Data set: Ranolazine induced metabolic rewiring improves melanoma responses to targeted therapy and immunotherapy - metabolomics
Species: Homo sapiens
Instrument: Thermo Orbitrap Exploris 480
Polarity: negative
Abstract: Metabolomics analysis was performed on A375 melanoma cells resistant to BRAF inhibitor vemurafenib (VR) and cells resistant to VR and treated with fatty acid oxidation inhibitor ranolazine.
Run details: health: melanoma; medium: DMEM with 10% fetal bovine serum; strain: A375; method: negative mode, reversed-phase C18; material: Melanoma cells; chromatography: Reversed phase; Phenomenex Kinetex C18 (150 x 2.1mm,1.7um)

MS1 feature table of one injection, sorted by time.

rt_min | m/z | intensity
2.23 | 299.223 | 4.4e5
2.23 | 355.089 | 3.7e5
2.23 | 469.282 | 3.4e5
2.23 | 587.472 | 3.1e5
2.23 | 688.581 | 3.1e5
2.23 | 617.482 | 2.7e5
2.23 | 597.368 | 2.7e5
2.23 | 385.260 | 2.3e5
2.23 | 611.402 | 2.2e5
2.23 | 381.195 | 2.2e5
2.23 | 354.203 | 2.0e5
2.23 | 325.257 | 2.0e5
2.23 | 469.292 | 1.8e5
2.23 | 374.140 | 1.8e5
2.23 | 183.139 | 1.5e5
2.23 | 521.220 | 1.3e5
2.23 | 317.072 | 1.3e5
2.23 | 93.824 | 1.2e5
2.23 | 174.887 | 1.2e5
2.23 | 779.517 | 9.8e4
2.23 | 472.267 | 9.2e4
2.23 | 527.199 | 8.9e4
2.23 | 831.675 | 8.2e4
2.23 | 339.254 | 7.9e4
2.23 | 83.050 | 7.8e4
2.23 | 663.488 | 7.4e4
2.23 | 561.438 | 7.2e4
2.23 | 379.226 | 7.0e4
2.23 | 86.025 | 6.4e4
2.23 | 138.020 | 5.5e4
2.23 | 397.254 | 5.3e5
2.23 | 524.278 | 4.8e5
2.23 | 392.309 | 4.0e5
2.23 | 611.037 | 3.6e5
2.23 | 421.299 | 3.0e5
2.23 | 597.021 | 2.6e5
2.23 | 373.278 | 9.0e4
2.23 | 345.283 | 8.2e4
2.24 | 615.012 | 1.5e5
2.24 | 418.271 | 1.3e5
2.24 | 629.028 | 1.0e5
2.24 | 161.936 | 8.1e4
2.24 | 307.194 | 4.5e5
2.24 | 375.306 | 2.2e5
2.24 | 418.344 | 1.7e5
2.24 | 325.239 | 1.6e5
2.24 | 404.328 | 1.4e5
2.24 | 632.002 | 1.3e5
2.24 | 521.258 | 1.0e5
2.24 | 104.954 | 8.8e4
2.24 | 451.151 | 3.1e5
2.24 | 344.271 | 1.1e5
2.25 | 841.502 | 2.0e5
2.25 | 791.487 | 5.8e5
2.25 | 253.142 | 4.9e5
2.25 | 867.519 | 4.7e5
2.25 | 579.412 | 4.2e5
2.25 | 239.126 | 3.0e5
2.25 | 645.532 | 2.7e5
2.25 | 537.310 | 1.8e5
2.25 | 580.360 | 1.5e5
2.25 | 596.348 | 1.4e5
2.25 | 890.585 | 1.2e5
2.25 | 93.824 | 1.1e5
2.25 | 168.989 | 9.8e4
2.25 | 765.471 | 9.3e4
2.25 | 242.176 | 9.1e4
2.25 | 408.287 | 8.7e4
2.25 | 479.118 | 8.5e4
2.25 | 256.117 | 7.5e4
2.26 | 887.561 | 2.0e5
2.26 | 97.328 | 1.5e5
2.26 | 401.094 | 9.9e4
2.26 | 413.231 | 9.4e4
2.26 | 525.310 | 6.6e4
2.26 | 233.155 | 6.2e4
2.26 | 287.223 | 3.2e5
2.26 | 182.989 | 2.5e5
2.26 | 378.301 | 1.4e5
2.26 | 404.151 | 9.5e4
2.26 | 761.953 | 7.9e4
2.26 | 257.139 | 6.0e4
2.26 | 419.160 | 6.0e4
2.27 | 325.078 | 2.4e5
2.27 | 411.234 | 2.0e5
2.27 | 383.280 | 1.7e5
2.27 | 455.276 | 1.5e5
2.27 | 611.329 | 1.4e5
2.27 | 387.294 | 1.2e5
2.27 | 548.238 | 9.3e4
2.27 | 645.450 | 8.9e4
2.27 | 243.124 | 8.9e4
2.27 | 119.035 | 8.4e4
2.27 | 187.061 | 7.4e4
2.27 | 472.267 | 6.3e4
2.27 | 401.273 | 6.2e4
2.27 | 776.553 | 5.9e4
2.27 | 641.091 | 5.6e4
2.27 | 227.401 | 4.6e5
2.27 | 97.328 | 1.5e5
2.27 | 71.014 | 1.0e5
2.27 | 598.370 | 8.9e4
2.27 | 138.020 | 6.4e4
2.28 | 306.197 | 5.0e5
2.28 | 327.254 | 5.0e5
2.28 | 399.097 | 4.0e5
2.28 | 424.274 | 3.8e5
2.28 | 861.550 | 2.8e5
2.28 | 526.203 | 2.2e5
2.28 | 889.581 | 1.9e5
2.28 | 549.290 | 1.6e5
2.28 | 267.197 | 1.5e5
2.28 | 419.051 | 1.5e5
2.28 | 677.449 | 1.3e5
2.28 | 417.108 | 1.3e5
2.28 | 123.902 | 1.2e5
2.28 | 452.295 | 1.2e5
2.28 | 836.538 | 1.1e5
2.28 | 307.205 | 1.1e5
2.28 | 590.268 | 1.1e5
2.28 | 327.180 | 9.1e4
2.28 | 389.336 | 8.6e4
2.28 | 309.174 | 6.3e4
2.28 | 817.503 | 5.0e5
2.28 | 500.278 | 4.5e5
2.28 | 373.045 | 2.8e5
2.28 | 243.197 | 2.4e5
2.28 | 417.172 | 1.1e5
2.28 | 612.404 | 9.9e4
2.28 | 844.521 | 8.7e4
2.28 | 722.506 | 7.6e4
2.29 | 575.417 | 1.0e5
2.29 | 481.302 | 1.0e5
2.29 | 359.262 | 6.7e4
2.29 | 367.215 | 5.5e5
2.29 | 706.900 | 4.9e5
2.29 | 444.246 | 4.3e5
2.29 | 389.322 | 3.5e5
2.29 | 599.508 | 1.8e5
2.29 | 779.471 | 1.7e5
2.29 | 389.331 | 1.5e5
2.29 | 613.032 | 1.4e5
2.29 | 599.017 | 1.2e5
2.29 | 699.892 | 1.1e5
2.29 | 911.566 | 8.2e4
2.29 | 677.485 | 7.9e4
2.29 | 227.399 | 4.8e5
2.29 | 221.155 | 4.6e5
2.29 | 78.919 | 7.9e4
2.29 | 337.200 | 5.9e4
2.30 | 399.275 | 2.3e5
2.30 | 342.173 | 1.4e5
2.30 | 185.118 | 8.0e4
2.30 | 281.212 | 7.6e4
2.30 | 313.239 | 5.3e5
2.30 | 392.317 | 1.8e5
2.30 | 509.261 | 1.5e5
2.30 | 257.103 | 7.5e4
2.31 | 805.485 | 2.5e5
2.31 | 446.242 | 1.8e5
2.31 | 427.182 | 1.8e5
2.31 | 843.518 | 1.4e5
2.31 | 381.260 | 1.2e5
2.31 | 653.358 | 1.2e5
2.31 | 700.393 | 1.1e5
2.31 | 103.040 | 1.0e5
2.31 | 901.545 | 9.3e4
2.31 | 152.002 | 8.1e4
2.31 | 94.925 | 6.5e4
2.31 | 631.461 | 6.0e4
2.31 | 394.114 | 5.5e4
2.31 | 855.503 | 4.1e5
2.31 | 513.238 | 1.5e5
2.31 | 913.580 | 1.3e5
2.31 | 915.596 | 1.1e5
2.31 | 197.155 | 1.1e5
2.31 | 671.466 | 9.4e4
2.31 | 676.889 | 7.8e4
2.31 | 80.917 | 7.3e4
2.31 | 271.119 | 6.1e4
2.31 | 406.307 | 5.8e4
2.32 | 464.315 | 1.2e5
2.32 | 805.505 | 1.2e5
2.32 | 371.280 | 8.5e4
2.32 | 137.892 | 7.5e4
2.32 | 379.147 | 7.0e4
2.32 | 84.028 | 6.8e4
2.32 | 351.196 | 6.7e4
2.32 | 368.193 | 1.3e5
2.32 | 301.238 | 9.0e4
2.32 | 330.292 | 8.2e4
2.32 | 447.236 | 7.5e4
2.32 | 390.329 | 7.1e4
2.32 | 413.291 | 7.1e4
2.32 | 645.451 | 7.0e4
2.33 | 552.273 | 2.0e5
2.33 | 377.273 | 1.7e5
2.33 | 132.868 | 1.5e5
2.33 | 355.285 | 1.2e5
2.33 | 744.563 | 1.2e5
